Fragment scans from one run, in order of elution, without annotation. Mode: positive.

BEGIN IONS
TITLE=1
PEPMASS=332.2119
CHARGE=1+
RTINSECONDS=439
98.9846 451
176.9891 48
260.8750 129
268.2635 108
269.2667 313
270.2699 999
271.2728 100
286.8547 51
304.8646 149
332.2126 634
END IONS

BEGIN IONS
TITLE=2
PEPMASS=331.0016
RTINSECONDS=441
98.9846 295
174.9922 13
176.9890 23
258.8767 29
268.2633 136
269.2667 999
270.2700 109
302.8667 38
END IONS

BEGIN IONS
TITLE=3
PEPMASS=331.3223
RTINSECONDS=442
98.9846 410
100.9888 12
174.9922 19
176.9892 40
258.8771 52
268.2634 145
269.2668 999
270.2698 213
284.8560 17
302.8670 63
END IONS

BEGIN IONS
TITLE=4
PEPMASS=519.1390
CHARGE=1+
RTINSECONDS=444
73.0475 131
91.0578 278
149.0454 177
167.0555 521
239.0959 67
281.0513 144
299.0618 999
300.0631 61
344.9764 263
359.0282 175
END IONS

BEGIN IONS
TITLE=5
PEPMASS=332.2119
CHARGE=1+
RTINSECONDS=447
98.9846 518
176.9887 52
260.8748 132
268.2636 123
269.2667 318
270.2699 999
271.2728 106
303.8670 52
304.8646 152
332.2126 649
END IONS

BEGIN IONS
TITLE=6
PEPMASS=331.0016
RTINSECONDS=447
98.9846 272
174.9917 13
176.9892 21
258.8772 28
268.2634 150
269.2668 999
270.2699 107
302.8672 33
END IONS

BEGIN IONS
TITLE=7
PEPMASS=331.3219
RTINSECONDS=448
98.9846 376
100.9891 10
174.9923 15
176.9892 35
258.8772 58
268.2635 161
269.2668 999
270.2698 210
284.8566 19
302.8671 64
END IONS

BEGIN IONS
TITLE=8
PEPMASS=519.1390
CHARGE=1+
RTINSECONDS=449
73.0476 46
91.0579 273
149.0450 142
167.0555 413
239.0962 51
281.0530 105
299.0614 999
300.0616 102
344.9766 252
359.0299 141
END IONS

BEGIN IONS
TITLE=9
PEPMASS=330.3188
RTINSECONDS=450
98.9846 140
176.9891 11
258.8770 16
268.2634 999
269.2667 687
270.2699 32
302.8666 20
330.3195 22
END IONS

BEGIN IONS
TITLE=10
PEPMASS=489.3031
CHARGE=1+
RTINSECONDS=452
66.9960 63
66.9999 24
163.0537 12
184.0736 51
264.0390 123
360.0591 13
362.7813 13
489.3035 999
END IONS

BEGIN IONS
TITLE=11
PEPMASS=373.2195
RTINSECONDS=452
73.0474 57
91.0579 159
93.0547 35
270.9758 22
278.8680 26
285.0090 23
286.0115 29
287.0073 101
357.0694 29
373.2199 999
END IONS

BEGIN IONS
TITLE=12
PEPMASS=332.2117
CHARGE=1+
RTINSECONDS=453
98.9846 439
176.9890 45
260.8750 119
268.2635 113
269.2668 296
270.2700 999
271.2727 99
303.8666 52
304.8645 146
332.2126 597
END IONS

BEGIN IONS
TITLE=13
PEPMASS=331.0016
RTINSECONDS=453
67.0527 10
98.9846 238
174.9921 12
176.9890 17
258.8773 30
268.2636 138
269.2668 999
270.2698 100
284.8564 10
302.8668 39
END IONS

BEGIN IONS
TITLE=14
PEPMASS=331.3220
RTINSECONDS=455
98.9846 421
174.9919 19
176.9892 35
258.8772 53
268.2635 153
269.2668 999
270.2699 213
284.8560 18
302.8671 62
END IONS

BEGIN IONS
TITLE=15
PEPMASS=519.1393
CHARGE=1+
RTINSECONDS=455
91.0580 301
149.0448 59
167.0551 461
239.0949 58
281.0501 113
299.0611 999
300.0626 114
344.9763 274
359.0285 52
447.2952 41
END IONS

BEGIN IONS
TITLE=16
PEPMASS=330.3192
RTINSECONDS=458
98.9846 131
258.8768 16
268.2634 999
269.2667 684
270.2696 29
302.8669 16
330.3191 23
END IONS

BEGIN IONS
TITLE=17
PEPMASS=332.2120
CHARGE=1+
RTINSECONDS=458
98.9846 466
260.8752 139
268.2635 114
269.2669 305
270.2699 999
271.2728 105
286.8540 58
303.8663 46
304.8649 135
332.2126 609
END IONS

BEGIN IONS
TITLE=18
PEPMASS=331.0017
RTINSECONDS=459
98.9846 255
174.9922 13
176.9892 23
258.8779 26
268.2635 150
269.2668 999
270.2699 102
284.8565 11
302.8666 29
END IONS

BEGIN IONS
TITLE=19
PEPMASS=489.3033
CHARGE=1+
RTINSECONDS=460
55.0398 10
57.0705 10
67.0525 22
67.0563 51
70.0138 9
91.0578 9
184.0735 48
264.0390 109
362.7826 12
489.3037 999
END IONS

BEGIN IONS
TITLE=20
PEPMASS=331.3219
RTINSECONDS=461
98.9846 453
100.9888 12
174.9921 22
176.9891 41
258.8772 59
268.2634 157
269.2667 999
270.2698 237
284.8565 21
302.8669 71
END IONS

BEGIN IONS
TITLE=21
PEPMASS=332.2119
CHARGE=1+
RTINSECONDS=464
98.9846 482
176.9892 44
260.8748 119
268.2631 119
269.2667 287
270.2698 999
271.2729 103
303.8662 47
304.8643 132
332.2124 612
END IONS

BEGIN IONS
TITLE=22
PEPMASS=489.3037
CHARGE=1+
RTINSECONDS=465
70.0658 13
184.0733 24
197.2366 12
260.7055 11
263.2684 11
264.0394 127
360.0615 15
362.7849 14
489.3039 999
END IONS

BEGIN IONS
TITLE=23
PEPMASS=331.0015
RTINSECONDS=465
98.9845 251
174.9923 12
176.9888 20
258.8768 34
268.2633 151
269.2666 999
270.2699 101
302.8666 31
END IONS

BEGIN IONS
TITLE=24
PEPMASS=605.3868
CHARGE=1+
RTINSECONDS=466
158.1202 15
265.8142 20
269.2754 16
605.3878 999
END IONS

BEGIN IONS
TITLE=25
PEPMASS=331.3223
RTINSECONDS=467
98.9846 422
174.9922 18
176.9890 37
258.8769 48
268.2634 154
269.2667 999
270.2698 206
284.8562 16
302.8668 61
END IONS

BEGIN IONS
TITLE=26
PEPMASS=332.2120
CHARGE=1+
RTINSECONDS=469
98.9846 490
176.9892 41
260.8748 131
268.2636 109
269.2667 274
270.2698 999
271.2727 93
286.8545 50
304.8649 132
332.2125 607
END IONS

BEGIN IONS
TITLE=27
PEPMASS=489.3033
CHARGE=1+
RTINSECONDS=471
61.9580 7
66.9979 75
184.0737 45
264.0392 111
360.0583 10
362.7795 18
489.3033 999
END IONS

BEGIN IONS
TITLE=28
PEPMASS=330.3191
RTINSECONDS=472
98.9846 125
258.8772 13
268.2635 999
269.2667 569
270.2697 23
302.8665 15
330.3190 20
END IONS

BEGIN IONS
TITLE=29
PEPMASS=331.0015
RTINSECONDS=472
98.9846 230
174.9921 11
176.9886 18
258.8770 25
268.2635 142
269.2668 999
270.2700 96
302.8671 35
END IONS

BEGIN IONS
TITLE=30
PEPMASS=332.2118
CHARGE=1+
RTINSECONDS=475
98.9846 395
260.8749 137
268.2633 106
269.2668 281
270.2699 999
271.2726 93
286.8544 40
303.8671 60
304.8645 166
332.2126 581
END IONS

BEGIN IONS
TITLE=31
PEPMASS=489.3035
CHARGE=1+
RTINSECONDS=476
184.0733 49
264.0394 122
362.7867 12
368.2798 12
489.3038 999
END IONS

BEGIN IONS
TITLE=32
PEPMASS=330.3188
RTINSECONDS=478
85.0891 12
98.9846 123
176.9890 10
258.8771 15
268.2634 999
269.2667 572
270.2700 21
302.8672 17
330.3187 18
END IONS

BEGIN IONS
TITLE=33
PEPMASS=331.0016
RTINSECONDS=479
98.9846 235
174.9917 11
176.9893 20
258.8770 32
268.2634 146
269.2668 999
270.2699 104
302.8669 34
END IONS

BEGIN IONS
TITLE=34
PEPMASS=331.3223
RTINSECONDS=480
98.9846 422
174.9921 16
176.9891 33
258.8770 51
268.2634 157
269.2667 999
270.2698 219
284.8557 16
302.8666 60
END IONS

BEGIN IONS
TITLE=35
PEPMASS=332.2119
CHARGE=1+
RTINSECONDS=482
98.9846 442
176.9892 52
260.8748 144
268.2635 131
269.2668 286
270.2699 999
271.2726 105
303.8667 56
304.8646 171
332.2124 599
END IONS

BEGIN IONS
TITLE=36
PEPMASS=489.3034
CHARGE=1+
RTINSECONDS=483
137.1621 9
184.0737 47
193.9323 8
264.0388 113
322.3586 8
360.0621 10
362.7813 36
382.3579 9
489.3034 999
END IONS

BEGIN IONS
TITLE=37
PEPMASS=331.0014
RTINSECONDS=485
98.9846 188
174.9923 12
176.9894 17
258.8769 26
268.2635 149
269.2667 999
270.2697 102
302.8671 34
END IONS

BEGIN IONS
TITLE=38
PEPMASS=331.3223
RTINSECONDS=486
98.9846 392
100.9887 10
174.9922 15
176.9893 31
258.8771 58
268.2635 152
269.2668 999
270.2698 223
284.8566 19
302.8670 70
END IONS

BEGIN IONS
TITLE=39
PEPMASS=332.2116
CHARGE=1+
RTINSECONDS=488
98.9846 474
259.8778 47
260.8749 138
268.2636 128
269.2668 297
270.2699 999
271.2729 93
286.8541 48
304.8649 151
332.2127 594
END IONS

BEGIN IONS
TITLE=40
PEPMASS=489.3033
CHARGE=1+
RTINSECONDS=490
61.9847 12
184.0741 44
264.0398 123
336.8091 13
362.7834 21
489.3036 999
END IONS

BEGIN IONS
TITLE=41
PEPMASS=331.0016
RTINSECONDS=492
98.9846 197
176.9890 13
258.8769 26
268.2635 144
269.2668 999
270.2699 106
302.8671 37
END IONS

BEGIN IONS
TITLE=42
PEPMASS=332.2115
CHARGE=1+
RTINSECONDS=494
98.9846 379
176.9892 40
259.8781 42
260.8748 116
268.2634 112
269.2668 287
270.2699 999
271.2729 114
304.8644 135
332.2126 562
END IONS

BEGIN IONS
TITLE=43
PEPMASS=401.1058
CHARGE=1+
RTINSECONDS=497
127.0325 783
128.0404 103
156.0587 97
168.0766 999
170.0920 133
201.0565 194
202.0643 414
234.0362 204
357.1396 100
401.1049 599
END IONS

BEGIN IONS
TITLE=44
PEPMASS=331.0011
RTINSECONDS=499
98.9846 204
176.9889 15
258.8773 21
268.2634 143
269.2668 999
270.2701 97
302.8667 31
END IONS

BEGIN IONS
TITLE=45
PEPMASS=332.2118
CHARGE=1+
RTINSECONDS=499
98.9846 398
176.9892 41
260.8747 117
268.2637 124
269.2668 257
270.2699 999
271.2726 96
303.8663 51
304.8645 152
332.2126 554
END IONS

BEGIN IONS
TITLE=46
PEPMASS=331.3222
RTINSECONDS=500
98.9846 327
174.9921 15
176.9891 31
258.8772 55
268.2634 158
269.2668 999
270.2699 202
284.8560 17
302.8670 60
END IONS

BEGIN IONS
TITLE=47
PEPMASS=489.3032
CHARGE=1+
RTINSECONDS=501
149.0885 12
184.0741 53
264.0395 110
304.7519 12
305.7366 11
360.0579 14
489.3035 999
END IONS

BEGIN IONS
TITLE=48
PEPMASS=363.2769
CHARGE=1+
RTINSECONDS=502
59.0500 38
66.9957 116
102.0555 60
261.9456 78
266.2479 999
267.2523 65
297.0651 163
302.2243 805
303.2281 35
336.8047 33
END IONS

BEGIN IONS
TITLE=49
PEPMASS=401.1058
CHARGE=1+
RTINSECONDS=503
127.0326 726
156.0591 110
168.0767 999
170.0923 154
201.0569 253
202.0645 518
234.0371 211
301.1253 93
357.1390 140
401.1049 634
END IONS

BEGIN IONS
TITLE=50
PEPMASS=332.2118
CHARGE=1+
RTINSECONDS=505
98.9846 424
259.8779 35
260.8750 109
268.2636 113
269.2668 271
270.2698 999
271.2729 87
303.8677 48
304.8646 138
332.2125 551
END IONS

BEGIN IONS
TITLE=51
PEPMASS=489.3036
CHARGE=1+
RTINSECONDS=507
90.0883 11
98.0271 10
184.0733 24
264.0394 117
311.1929 12
362.7826 18
412.8970 11
489.3038 999
END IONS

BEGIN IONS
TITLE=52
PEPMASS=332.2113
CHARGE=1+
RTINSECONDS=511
98.9846 385
259.8780 45
260.8748 118
268.2635 107
269.2668 275
270.2698 999
271.2729 109
286.8534 43
304.8644 139
332.2124 537
END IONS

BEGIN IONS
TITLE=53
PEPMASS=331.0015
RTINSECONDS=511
98.9845 230
174.9923 11
176.9892 21
258.8768 27
268.2633 154
269.2666 999
270.2697 113
284.8560 10
302.8666 35
END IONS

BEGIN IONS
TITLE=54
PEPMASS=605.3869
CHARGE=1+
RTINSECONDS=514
118.8374 17
122.0228 15
257.0275 14
605.3874 999
END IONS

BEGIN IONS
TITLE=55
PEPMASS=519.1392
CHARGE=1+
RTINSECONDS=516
91.0579 335
149.0448 194
167.0556 462
225.0423 47
239.0956 127
281.0501 105
299.0617 999
300.0632 105
344.9766 265
359.0281 135
END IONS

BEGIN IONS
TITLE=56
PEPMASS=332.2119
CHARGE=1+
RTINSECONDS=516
98.9845 365
260.8748 128
268.2635 121
269.2668 282
270.2698 999
271.2728 99
286.8546 40
303.8661 45
304.8645 121
332.2125 527
END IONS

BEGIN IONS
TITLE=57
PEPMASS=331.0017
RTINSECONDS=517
98.9847 186
176.9894 16
258.8774 23
268.2635 158
269.2668 999
270.2701 105
302.8671 35
END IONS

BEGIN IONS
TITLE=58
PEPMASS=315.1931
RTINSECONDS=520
176.8678 64
238.8678 137
254.2120 404
254.2481 525
256.8787 999
257.8805 166
269.2664 183
282.8581 268
300.8685 868
301.8705 142
END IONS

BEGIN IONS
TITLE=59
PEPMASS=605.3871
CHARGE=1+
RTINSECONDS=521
53.9897 12
103.9845 14
216.1164 13
263.2027 13
513.2213 21
597.2144 20
605.3875 999
END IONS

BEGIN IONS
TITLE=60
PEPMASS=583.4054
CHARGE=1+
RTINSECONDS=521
59.0498 185
101.0600 999
123.8827 39
544.5994 42
END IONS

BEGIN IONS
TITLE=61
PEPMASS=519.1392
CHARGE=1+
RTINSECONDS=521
73.0473 67
91.0578 238
149.0452 110
167.0555 481
239.0957 67
281.0511 108
299.0615 999
300.0611 65
344.9769 237
359.0277 58
END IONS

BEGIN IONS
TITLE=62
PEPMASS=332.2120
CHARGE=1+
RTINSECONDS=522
98.9846 376
176.9888 43
260.8752 103
268.2634 110
269.2668 285
270.2698 999
271.2729 109
303.8673 53
304.8644 134
332.2124 563
END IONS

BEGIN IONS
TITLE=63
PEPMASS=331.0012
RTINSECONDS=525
98.9846 196
176.9893 16
258.8769 26
268.2634 145
269.2667 999
270.2699 101
302.8671 30
END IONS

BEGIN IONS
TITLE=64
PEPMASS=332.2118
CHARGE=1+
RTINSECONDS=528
98.9847 347
259.8782 39
260.8751 133
268.2635 126
269.2669 302
270.2701 999
271.2729 92
303.8672 55
304.8654 128
332.2127 532
END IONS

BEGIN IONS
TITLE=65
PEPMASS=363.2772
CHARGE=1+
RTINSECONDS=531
59.0498 27
261.9455 81
266.2480 999
267.2513 65
279.0536 34
279.9568 29
297.0646 179
302.2244 792
303.2279 71
336.8022 83
END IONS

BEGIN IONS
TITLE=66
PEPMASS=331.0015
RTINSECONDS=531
98.9846 227
174.9920 14
176.9890 16
258.8771 22
268.2635 148
269.2668 999
270.2699 107
302.8666 29
END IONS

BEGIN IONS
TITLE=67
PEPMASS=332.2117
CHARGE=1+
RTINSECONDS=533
98.9846 363
259.8776 46
260.8749 121
268.2635 124
269.2669 282
270.2700 999
271.2726 100
303.8671 55
304.8650 140
332.2126 531
END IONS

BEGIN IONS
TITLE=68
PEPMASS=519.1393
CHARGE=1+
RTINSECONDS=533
73.0474 59
91.0579 262
149.0447 125
167.0551 459
221.0850 41
281.0509 108
299.0613 999
300.0613 58
344.9780 272
359.0294 60
END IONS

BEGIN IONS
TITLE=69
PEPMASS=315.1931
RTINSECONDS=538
176.8680 100
238.8682 144
254.2118 426
254.2481 442
256.8790 999
257.8806 130
269.2672 231
282.8580 284
300.8688 899
301.8712 162
END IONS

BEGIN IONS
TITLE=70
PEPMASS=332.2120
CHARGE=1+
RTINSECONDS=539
98.9846 347
260.8748 117
268.2637 111
269.2668 299
270.2700 999
271.2726 90
286.8535 46
303.8680 40
304.8648 144
332.2126 512
END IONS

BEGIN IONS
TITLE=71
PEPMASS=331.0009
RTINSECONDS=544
98.9846 223
176.9891 16
258.8774 23
268.2635 156
269.2668 999
270.2699 109
302.8666 24
END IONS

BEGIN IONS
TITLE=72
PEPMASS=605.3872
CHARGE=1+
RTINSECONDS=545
66.9999 13
89.0604 13
109.1215 12
183.0227 15
188.8505 14
261.1954 15
287.7097 17
394.3876 15
499.0042 15
605.3879 999
END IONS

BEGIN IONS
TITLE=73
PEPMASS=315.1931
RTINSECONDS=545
176.8678 76
238.8680 157
254.2121 393
254.2484 469
256.8790 999
257.8807 120
269.2668 215
282.8582 224
300.8687 913
301.8704 120
END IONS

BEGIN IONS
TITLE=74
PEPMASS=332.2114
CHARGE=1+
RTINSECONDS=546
98.9845 312
259.8777 39
260.8748 118
268.2633 113
269.2666 287
270.2698 999
271.2727 108
303.8672 44
304.8644 145
332.2123 488
END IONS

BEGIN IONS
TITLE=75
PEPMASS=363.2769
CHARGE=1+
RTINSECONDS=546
59.0499 42
261.9438 68
266.2480 967
267.2506 97
272.8745 41
279.9560 44
297.0648 152
302.2244 999
303.2278 89
336.8040 100
END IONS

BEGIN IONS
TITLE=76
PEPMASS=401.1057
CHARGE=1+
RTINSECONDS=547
127.0325 800
156.0589 95
168.0768 999
170.0923 127
201.0566 262
202.0647 486
234.0366 220
301.1263 86
357.1405 250
401.1023 554
END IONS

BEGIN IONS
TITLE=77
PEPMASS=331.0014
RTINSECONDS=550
98.9846 172
176.9891 14
258.8780 24
268.2635 150
269.2668 999
270.2700 106
302.8663 30
END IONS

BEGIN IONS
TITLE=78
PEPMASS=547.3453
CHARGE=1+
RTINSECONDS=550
70.0657 17
73.0328 16
86.0969 15
110.1010 16
236.1648 19
269.2070 22
270.8838 19
346.1106 20
521.6494 20
547.3456 999
END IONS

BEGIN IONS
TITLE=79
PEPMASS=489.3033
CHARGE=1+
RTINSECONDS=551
184.0734 18
264.0389 96
362.7822 46
376.1916 13
489.3032 999
END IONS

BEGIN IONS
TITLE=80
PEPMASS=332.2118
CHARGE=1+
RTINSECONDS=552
98.9846 355
260.8750 134
268.2638 121
269.2669 296
270.2700 999
271.2728 102
286.8535 37
303.8676 54
304.8649 153
332.2126 531
END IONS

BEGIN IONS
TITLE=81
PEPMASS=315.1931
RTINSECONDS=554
176.8681 80
238.8681 157
254.2118 383
254.2481 430
256.8788 999
257.8800 155
269.2665 208
282.8578 238
300.8686 858
301.8705 160
END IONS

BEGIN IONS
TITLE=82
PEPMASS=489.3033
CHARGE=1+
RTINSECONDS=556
53.0337 10
53.0587 10
66.9967 34
67.0003 47
86.0975 11
184.0729 42
264.0399 112
362.7852 17
480.2062 11
489.3030 999
END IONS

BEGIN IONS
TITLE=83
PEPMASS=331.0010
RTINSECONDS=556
98.9846 201
174.9917 10
176.9894 13
258.8775 23
268.2635 146
269.2668 999
270.2699 104
302.8674 33
END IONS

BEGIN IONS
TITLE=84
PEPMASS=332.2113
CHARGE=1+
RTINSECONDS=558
98.9847 321
259.8783 38
260.8751 102
268.2636 133
269.2668 279
270.2700 999
271.2726 99
303.8669 40
304.8646 120
332.2126 470
END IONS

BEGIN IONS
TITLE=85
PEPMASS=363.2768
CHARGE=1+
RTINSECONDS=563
253.0749 35
261.9450 88
266.2477 999
266.2750 39
267.2517 86
279.0531 38
297.0642 180
302.2246 959
303.2275 43
336.8030 94
END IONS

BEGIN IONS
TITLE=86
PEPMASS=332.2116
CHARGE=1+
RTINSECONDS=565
98.9846 289
259.8775 38
260.8750 105
268.2636 126
269.2668 304
270.2699 999
271.2729 82
303.8679 42
304.8645 134
332.2125 510
END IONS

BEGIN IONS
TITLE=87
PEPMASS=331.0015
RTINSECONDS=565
98.9846 205
176.9893 17
258.8768 24
268.2634 151
269.2668 999
270.2701 106
302.8667 27
END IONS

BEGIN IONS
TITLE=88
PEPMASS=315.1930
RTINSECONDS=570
176.8684 74
238.8679 149
254.2117 387
254.2481 430
256.8791 999
257.8809 139
269.2668 221
282.8583 285
300.8688 938
301.8704 185
END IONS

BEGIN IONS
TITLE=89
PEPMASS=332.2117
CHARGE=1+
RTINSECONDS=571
98.9847 311
260.8749 110
268.2635 120
269.2670 262
270.2700 999
271.2724 96
286.8539 39
303.8667 42
304.8644 129
332.2128 431
END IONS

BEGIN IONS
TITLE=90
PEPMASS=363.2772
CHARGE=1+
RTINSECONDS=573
59.0498 43
253.0759 73
261.9464 75
266.2478 902
267.2515 42
297.0644 214
302.2243 999
303.2286 74
327.3001 35
336.8031 70
END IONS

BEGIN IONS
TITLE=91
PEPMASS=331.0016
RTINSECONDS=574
98.9846 186
176.9889 12
258.8773 26
268.2634 153
269.2668 999
270.2699 100
302.8668 28
END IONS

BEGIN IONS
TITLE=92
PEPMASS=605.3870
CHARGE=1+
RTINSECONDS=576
52.0571 16
80.8940 14
95.9987 15
125.8570 15
449.0675 16
605.3878 999
END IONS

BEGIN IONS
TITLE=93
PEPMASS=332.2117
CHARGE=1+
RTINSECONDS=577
98.9846 313
260.8747 106
268.2635 113
269.2668 287
270.2699 999
271.2729 98
286.8544 41
303.8667 49
304.8644 138
332.2127 490
END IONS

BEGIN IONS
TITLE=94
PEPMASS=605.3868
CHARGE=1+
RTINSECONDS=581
57.0429 13
67.0588 102
69.0355 12
90.1037 13
96.9713 11
104.1056 11
293.0087 13
389.8106 12
405.8252 12
605.3870 999
END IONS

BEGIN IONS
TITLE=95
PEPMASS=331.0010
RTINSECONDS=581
98.9845 155
176.9890 12
258.8770 26
268.2634 148
269.2666 999
270.2697 107
302.8671 27
END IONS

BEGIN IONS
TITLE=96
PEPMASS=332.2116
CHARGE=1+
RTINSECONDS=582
98.9846 319
259.8785 37
260.8747 109
268.2635 104
269.2669 280
270.2699 999
271.2726 93
303.8677 42
304.8647 119
332.2125 445
END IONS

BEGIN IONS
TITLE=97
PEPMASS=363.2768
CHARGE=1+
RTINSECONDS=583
69.0706 28
102.0555 29
261.9468 44
266.2477 923
267.2518 41
279.0552 42
297.0643 227
302.2243 999
303.2279 91
336.8008 67
END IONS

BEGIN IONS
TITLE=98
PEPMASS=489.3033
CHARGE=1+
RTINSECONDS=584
184.0732 18
209.8634 9
218.7447 11
264.0394 69
328.0174 10
362.7812 43
396.8483 11
489.3025 999
END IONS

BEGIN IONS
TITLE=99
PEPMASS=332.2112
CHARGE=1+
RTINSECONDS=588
98.9846 314
260.8745 120
268.2634 118
269.2667 275
270.2698 999
271.2726 109
286.8540 37
303.8675 47
304.8649 142
332.2125 481
END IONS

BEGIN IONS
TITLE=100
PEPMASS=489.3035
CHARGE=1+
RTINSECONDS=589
60.0819 10
169.8630 11
184.0733 23
248.0038 11
264.0389 96
336.8006 15
362.7818 56
425.3994 13
435.4646 12
489.3026 999
END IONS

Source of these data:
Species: Vulcanidas insolatus
MS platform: Q Exactive
Preparation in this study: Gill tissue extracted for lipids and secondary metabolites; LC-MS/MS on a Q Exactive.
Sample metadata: material: gill tissue
Data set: Bathymodiolus comp
